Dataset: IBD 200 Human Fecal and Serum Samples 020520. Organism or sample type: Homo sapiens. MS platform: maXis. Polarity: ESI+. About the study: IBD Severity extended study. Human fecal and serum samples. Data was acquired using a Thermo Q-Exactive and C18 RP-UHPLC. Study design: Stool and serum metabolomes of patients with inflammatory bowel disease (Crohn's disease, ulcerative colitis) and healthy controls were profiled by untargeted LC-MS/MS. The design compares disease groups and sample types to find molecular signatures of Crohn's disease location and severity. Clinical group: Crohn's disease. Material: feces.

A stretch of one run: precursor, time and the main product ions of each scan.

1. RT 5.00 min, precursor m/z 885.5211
| m/z | rel. int. |
|---|---|
| 180.0997 | 3 |
| 231.1292 | 3 |
| 265.1002 | 3 |
| 381.1841 | 3 |
| 456.2492 | 5 |
| 466.2294 | 3 |
| 468.2497 | 6 |
| 469.2502 | 3 |
| 581.3596 | 3 |
| 582.3406 | 6 |
| 591.3443 | 3 |
| 593.3357 | 16 |
| 594.3431 | 8 |
| 595.3470 | 4 |
| 758.4033 | 4 |
| 760.4305 | 9 |
| 761.4316 | 3 |
| 883.5027 | 13 |
| 885.5149 | 100 |

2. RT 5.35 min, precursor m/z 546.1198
| m/z | rel. int. |
|---|---|
| 331.0668 | 10 |
| 337.2473 | 5 |
| 349.0799 | 5 |
| 456.0804 | 9 |
| 464.0947 | 6 |
| 467.0912 | 6 |
| 482.0984 | 4 |
| 490.2947 | 6 |
| 492.0810 | 40 |
| 493.0839 | 16 |
| 510.0934 | 100 |
| 511.0959 | 33 |
| 512.0963 | 7 |
| 528.1037 | 73 |
| 529.1057 | 20 |

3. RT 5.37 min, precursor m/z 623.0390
| m/z | rel. int. |
|---|---|
| 289.9435 | 4 |
| 351.9582 | 5 |
| 393.9682 | 8 |
| 413.9743 | 9 |
| 415.9752 | 9 |
| 455.9863 | 15 |
| 457.9799 | 5 |
| 475.9919 | 11 |
| 477.9900 | 25 |
| 540.0044 | 86 |
| 541.0118 | 9 |
| 558.0192 | 30 |
| 623.0305 | 100 |

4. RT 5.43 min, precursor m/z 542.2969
| m/z | rel. int. |
|---|---|
| 80.9465 | 6 |
| 162.1108 | 7 |
| 209.0742 | 4 |
| 237.1078 | 4 |
| 293.2336 | 4 |
| 331.0721 | 16 |
| 335.2353 | 4 |
| 337.2414 | 4 |
| 349.0837 | 17 |
| 358.0539 | 4 |
| 380.1848 | 4 |
| 394.0916 | 4 |
| 408.0971 | 4 |
| 454.1071 | 4 |
| 456.0828 | 5 |
| 464.0858 | 8 |
| 490.2879 | 5 |
| 492.0797 | 34 |
| 500.1067 | 10 |
| 505.1966 | 6 |
| 510.0930 | 100 |
| 511.0972 | 14 |
| 526.0843 | 6 |
| 528.1000 | 56 |
| 529.1052 | 9 |

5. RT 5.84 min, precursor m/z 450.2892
| m/z | rel. int. |
|---|---|
| 135.0336 | 5 |
| 148.0359 | 6 |
| 232.1326 | 100 |
| 233.1364 | 19 |
| 250.1428 | 71 |
| 251.1460 | 12 |
| 393.1888 | 4 |
| 429.3064 | 5 |

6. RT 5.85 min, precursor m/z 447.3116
| m/z | rel. int. |
|---|---|
| 148.0348 | 5 |
| 195.1144 | 4 |
| 232.1324 | 100 |
| 233.1301 | 10 |
| 239.1731 | 4 |
| 250.1419 | 86 |
| 251.1481 | 10 |

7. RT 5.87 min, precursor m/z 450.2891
| m/z | rel. int. |
|---|---|
| 120.0416 | 4 |
| 148.0375 | 6 |
| 166.0539 | 4 |
| 232.1308 | 92 |
| 233.1373 | 5 |
| 250.1437 | 100 |
| 251.1459 | 17 |
| 304.1521 | 6 |

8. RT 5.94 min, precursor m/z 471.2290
| m/z | rel. int. |
|---|---|
| 80.9465 | 9 |
| 413.2640 | 23 |
| 414.2611 | 5 |
| 429.2301 | 9 |
| 435.2474 | 100 |
| 436.2513 | 29 |

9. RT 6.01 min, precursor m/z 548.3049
| m/z | rel. int. |
|---|---|
| 123.0377 | 6 |
| 123.0788 | 5 |
| 510.0901 | 4 |
| 512.2878 | 4 |
| 528.1035 | 6 |
| 530.2873 | 12 |
| 531.2976 | 8 |
| 546.2751 | 3 |
| 548.2977 | 100 |

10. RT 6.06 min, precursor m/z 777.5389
| m/z | rel. int. |
|---|---|
| 325.2514 | 21 |
| 326.2535 | 4 |
| 353.2462 | 8 |
| 354.2484 | 5 |
| 371.2570 | 100 |
| 372.2617 | 26 |
| 373.2660 | 8 |
| 389.2677 | 28 |
| 390.2688 | 7 |

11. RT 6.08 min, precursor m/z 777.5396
| m/z | rel. int. |
|---|---|
| 237.1065 | 4 |
| 325.2530 | 23 |
| 326.2475 | 5 |
| 353.2488 | 9 |
| 371.2567 | 100 |
| 372.2610 | 32 |
| 373.2633 | 9 |
| 389.2714 | 17 |
| 390.2621 | 4 |
| 437.1922 | 7 |

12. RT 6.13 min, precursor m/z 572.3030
| m/z | rel. int. |
|---|---|
| 80.9480 | 5 |
| 123.0380 | 5 |
| 165.0492 | 6 |
| 404.1303 | 6 |
| 528.3096 | 10 |
| 554.2929 | 5 |
| 572.2977 | 100 |

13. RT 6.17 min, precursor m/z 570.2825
| m/z | rel. int. |
|---|---|
| 123.0412 | 4 |
| 137.0576 | 5 |
| 148.0403 | 4 |
| 165.0540 | 5 |
| 181.0830 | 3 |
| 526.2947 | 9 |
| 527.2983 | 4 |
| 570.2781 | 100 |

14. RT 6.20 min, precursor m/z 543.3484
| m/z | rel. int. |
|---|---|
| 121.1005 | 11 |
| 145.0976 | 12 |
| 245.1556 | 16 |
| 255.1721 | 12 |
| 309.2567 | 85 |
| 310.2605 | 51 |
| 320.2395 | 12 |
| 337.2532 | 41 |
| 338.2504 | 11 |
| 355.2602 | 100 |
| 356.2679 | 17 |
| 373.2699 | 20 |
| 413.2629 | 16 |
| 512.2737 | 33 |
| 526.3169 | 18 |
| 530.2814 | 58 |

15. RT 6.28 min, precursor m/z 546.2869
| m/z | rel. int. |
|---|---|
| 125.0206 | 2 |
| 309.2592 | 3 |
| 437.2695 | 2 |
| 510.0925 | 3 |
| 528.1066 | 2 |
| 528.2693 | 17 |
| 529.2762 | 11 |
| 530.2864 | 7 |
| 531.2872 | 3 |
| 532.3005 | 2 |
| 546.2817 | 100 |

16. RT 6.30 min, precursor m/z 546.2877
| m/z | rel. int. |
|---|---|
| 123.0400 | 2 |
| 237.1068 | 2 |
| 309.2551 | 2 |
| 317.2350 | 2 |
| 510.0926 | 2 |
| 528.2716 | 18 |
| 529.2693 | 8 |
| 530.2831 | 4 |
| 546.2824 | 100 |

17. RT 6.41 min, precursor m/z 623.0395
| m/z | rel. int. |
|---|---|
| 331.9543 | 8 |
| 333.9492 | 5 |
| 351.9582 | 5 |
| 353.9551 | 5 |
| 393.9689 | 15 |
| 413.9773 | 9 |
| 415.9709 | 11 |
| 455.9862 | 17 |
| 457.9819 | 5 |
| 475.9930 | 16 |
| 477.9867 | 32 |
| 478.9819 | 6 |
| 540.0054 | 88 |
| 541.0157 | 14 |
| 558.0164 | 25 |
| 623.0322 | 100 |

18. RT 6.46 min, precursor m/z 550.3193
| m/z | rel. int. |
|---|---|
| 339.2654 | 1 |
| 492.3094 | 1 |
| 514.2965 | 1 |
| 532.3038 | 21 |
| 533.3060 | 9 |
| 534.3104 | 1 |
| 548.2714 | 1 |
| 550.3138 | 100 |

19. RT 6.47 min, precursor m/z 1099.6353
| m/z | rel. int. |
|---|---|
| 572.2958 | 100 |
| 573.2974 | 30 |
| 574.3047 | 6 |
| 1099.6222 | 16 |

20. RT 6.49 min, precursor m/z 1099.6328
| m/z | rel. int. |
|---|---|
| 572.2953 | 100 |
| 573.3005 | 30 |
| 574.3076 | 8 |
| 1099.6187 | 16 |

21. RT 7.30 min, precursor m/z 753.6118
| m/z | rel. int. |
|---|---|
| 149.1332 | 17 |
| 163.1478 | 11 |
| 177.1658 | 7 |
| 181.1191 | 4 |
| 191.1785 | 4 |
| 195.1363 | 9 |
| 209.1533 | 7 |
| 235.1692 | 5 |
| 245.2262 | 8 |
| 249.1891 | 5 |
| 323.2765 | 8 |
| 325.1714 | 4 |
| 341.2780 | 12 |
| 342.2850 | 6 |
| 359.2939 | 100 |
| 360.2987 | 37 |
| 547.2159 | 5 |
| 699.5763 | 4 |

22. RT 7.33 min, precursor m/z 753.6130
| m/z | rel. int. |
|---|---|
| 123.0445 | 6 |
| 135.1128 | 8 |
| 149.1310 | 6 |
| 169.1172 | 5 |
| 177.1251 | 4 |
| 195.1354 | 16 |
| 209.1530 | 6 |
| 217.1956 | 9 |
| 235.1646 | 6 |
| 237.1849 | 5 |
| 249.1822 | 9 |
| 261.0722 | 4 |
| 263.1986 | 10 |
| 323.2716 | 11 |
| 341.2853 | 21 |
| 359.2946 | 100 |
| 360.3000 | 29 |
| 361.3030 | 4 |
| 379.1687 | 4 |
| 700.6048 | 4 |

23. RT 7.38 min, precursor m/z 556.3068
| m/z | rel. int. |
|---|---|
| 123.0410 | 3 |
| 209.0804 | 2 |
| 311.1472 | 1 |
| 421.2685 | 1 |
| 495.3231 | 1 |
| 512.3138 | 12 |
| 513.3126 | 6 |
| 530.3183 | 2 |
| 556.2992 | 100 |

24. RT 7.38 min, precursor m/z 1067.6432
| m/z | rel. int. |
|---|---|
| 556.3007 | 100 |
| 557.3041 | 29 |
| 558.3043 | 4 |
| 1067.6305 | 11 |

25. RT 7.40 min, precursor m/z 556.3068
| m/z | rel. int. |
|---|---|
| 198.0829 | 2 |
| 226.9469 | 2 |
| 255.0662 | 2 |
| 277.1154 | 2 |
| 512.3129 | 18 |
| 513.3182 | 6 |
| 556.3011 | 100 |

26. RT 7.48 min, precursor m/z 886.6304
| m/z | rel. int. |
|---|---|
| 341.2805 | 8 |
| 397.2729 | 4 |
| 477.2073 | 5 |
| 479.2090 | 4 |
| 492.3080 | 35 |
| 493.3229 | 11 |
| 494.3257 | 55 |
| 495.3297 | 19 |
| 510.3204 | 100 |
| 511.3256 | 37 |
| 512.3320 | 26 |
| 513.3389 | 6 |
| 554.2782 | 5 |
| 883.5735 | 4 |
| 884.5182 | 5 |

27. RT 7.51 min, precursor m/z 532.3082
| m/z | rel. int. |
|---|---|
| 97.0301 | 3 |
| 158.9643 | 3 |
| 177.1288 | 3 |
| 197.0766 | 3 |
| 345.2380 | 3 |
| 419.2507 | 6 |
| 514.2953 | 15 |
| 515.2905 | 8 |
| 516.3066 | 3 |
| 532.3025 | 100 |

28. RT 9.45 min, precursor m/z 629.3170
| m/z | rel. int. |
|---|---|
| 223.0614 | 64 |
| 225.0430 | 46 |
| 226.9523 | 72 |
| 265.1028 | 43 |
| 271.1169 | 32 |
| 285.0075 | 32 |
| 317.1819 | 37 |
| 341.1622 | 37 |
| 355.0631 | 100 |
| 405.1447 | 38 |
| 603.5681 | 34 |
| 627.4745 | 33 |
| 627.5189 | 43 |

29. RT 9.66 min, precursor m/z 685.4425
| m/z | rel. int. |
|---|---|
| 90.9751 | 5 |
| 123.0378 | 6 |
| 137.0586 | 13 |
| 150.0632 | 6 |
| 184.8864 | 5 |
| 195.0949 | 5 |
| 197.0749 | 5 |
| 207.1004 | 6 |
| 209.0754 | 5 |
| 216.9196 | 9 |
| 218.9203 | 6 |
| 221.1165 | 6 |
| 236.9034 | 5 |
| 237.1129 | 9 |
| 264.9056 | 6 |
| 266.1475 | 5 |
| 267.1173 | 6 |
| 311.1816 | 7 |
| 351.1767 | 6 |
| 385.1789 | 7 |
| 685.4352 | 100 |

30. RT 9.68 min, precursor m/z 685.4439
| m/z | rel. int. |
|---|---|
| 123.0401 | 10 |
| 163.0757 | 5 |
| 179.0659 | 4 |
| 195.0997 | 7 |
| 209.1160 | 6 |
| 218.9148 | 6 |
| 221.1137 | 6 |
| 223.0964 | 6 |
| 235.1238 | 6 |
| 237.1148 | 6 |
| 243.9399 | 4 |
| 249.1058 | 6 |
| 253.1033 | 9 |
| 269.1372 | 6 |
| 279.1248 | 4 |
| 283.1101 | 5 |
| 295.1507 | 8 |
| 311.1434 | 6 |
| 395.1625 | 4 |
| 672.6874 | 5 |
| 683.3653 | 10 |
| 683.4504 | 5 |
| 685.4353 | 100 |

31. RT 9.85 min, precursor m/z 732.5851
| m/z | rel. int. |
|---|---|
| 124.0850 | 5 |
| 132.9888 | 6 |
| 137.0561 | 12 |
| 158.9627 | 6 |
| 162.9975 | 5 |
| 179.0673 | 6 |
| 181.0811 | 6 |
| 205.0477 | 7 |
| 221.1166 | 6 |
| 226.9470 | 13 |
| 235.1321 | 5 |
| 240.1612 | 7 |
| 252.1571 | 6 |
| 265.2463 | 5 |
| 272.9715 | 6 |
| 278.1678 | 5 |
| 320.8560 | 5 |
| 339.2686 | 34 |
| 414.3027 | 100 |
| 415.3038 | 50 |
| 416.3000 | 11 |
| 505.2825 | 5 |
| 729.3718 | 6 |

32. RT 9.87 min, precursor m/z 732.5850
| m/z | rel. int. |
|---|---|
| 339.2679 | 18 |
| 414.3000 | 100 |
| 415.3024 | 36 |
| 416.3053 | 6 |
| 432.3087 | 6 |

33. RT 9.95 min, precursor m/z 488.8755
| m/z | rel. int. |
|---|---|
| 123.0404 | 43 |
| 137.0553 | 27 |
| 158.9632 | 30 |
| 167.0641 | 24 |
| 184.8865 | 24 |
| 193.0853 | 21 |
| 204.0782 | 15 |
| 207.1027 | 21 |
| 211.0959 | 21 |
| 216.9202 | 42 |
| 218.9155 | 20 |
| 226.9499 | 100 |
| 242.8502 | 32 |
| 252.8727 | 27 |
| 319.1916 | 16 |
| 336.1882 | 24 |
| 353.2640 | 15 |
| 389.3415 | 17 |
| 486.3400 | 20 |
| 487.2672 | 16 |
| 487.3456 | 38 |

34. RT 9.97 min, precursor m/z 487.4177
| m/z | rel. int. |
|---|---|
| 80.9456 | 8 |
| 83.0572 | 8 |
| 90.9756 | 16 |
| 123.0412 | 12 |
| 123.0796 | 6 |
| 158.9615 | 15 |
| 165.0493 | 7 |
| 181.0819 | 10 |
| 184.8857 | 12 |
| 193.0797 | 5 |
| 195.1019 | 7 |
| 216.9208 | 7 |
| 237.1119 | 11 |
| 333.1739 | 6 |
| 485.3609 | 6 |
| 487.4120 | 100 |

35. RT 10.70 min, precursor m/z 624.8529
| m/z | rel. int. |
|---|---|
| 216.9201 | 4 |
| 226.9501 | 8 |
| 540.0065 | 12 |
| 622.0273 | 100 |
| 623.0353 | 12 |

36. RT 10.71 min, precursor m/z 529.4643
| m/z | rel. int. |
|---|---|
| 90.9762 | 31 |
| 121.0606 | 22 |
| 123.0395 | 29 |
| 132.9865 | 22 |
| 151.0754 | 18 |
| 158.9617 | 100 |
| 177.0888 | 17 |
| 179.0652 | 33 |
| 193.0832 | 23 |
| 200.9524 | 37 |
| 205.0810 | 22 |
| 209.0776 | 26 |
| 221.0798 | 17 |
| 226.9485 | 41 |
| 235.1287 | 20 |
| 242.8481 | 20 |
| 249.1094 | 18 |
| 251.1317 | 18 |
| 267.1209 | 25 |
| 527.4445 | 50 |

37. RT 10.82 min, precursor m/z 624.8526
| m/z | rel. int. |
|---|---|
| 158.9617 | 4 |
| 200.9505 | 4 |
| 216.9219 | 10 |
| 226.9500 | 10 |
| 540.0126 | 12 |
| 622.0288 | 100 |
| 623.0303 | 20 |

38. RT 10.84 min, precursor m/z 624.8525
| m/z | rel. int. |
|---|---|
| 90.9771 | 6 |
| 123.0410 | 5 |
| 158.9613 | 5 |
| 200.9497 | 5 |
| 216.9205 | 7 |
| 226.9483 | 9 |
| 477.9866 | 5 |
| 540.0073 | 17 |
| 622.0300 | 100 |
| 623.0322 | 24 |

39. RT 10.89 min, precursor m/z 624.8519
| m/z | rel. int. |
|---|---|
| 216.9210 | 11 |
| 226.9495 | 13 |
| 477.9923 | 4 |
| 540.0059 | 12 |
| 622.0302 | 100 |
| 623.0311 | 18 |

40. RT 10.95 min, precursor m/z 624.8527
| m/z | rel. int. |
|---|---|
| 216.9203 | 8 |
| 226.9512 | 14 |
| 622.0297 | 100 |
| 623.0292 | 16 |
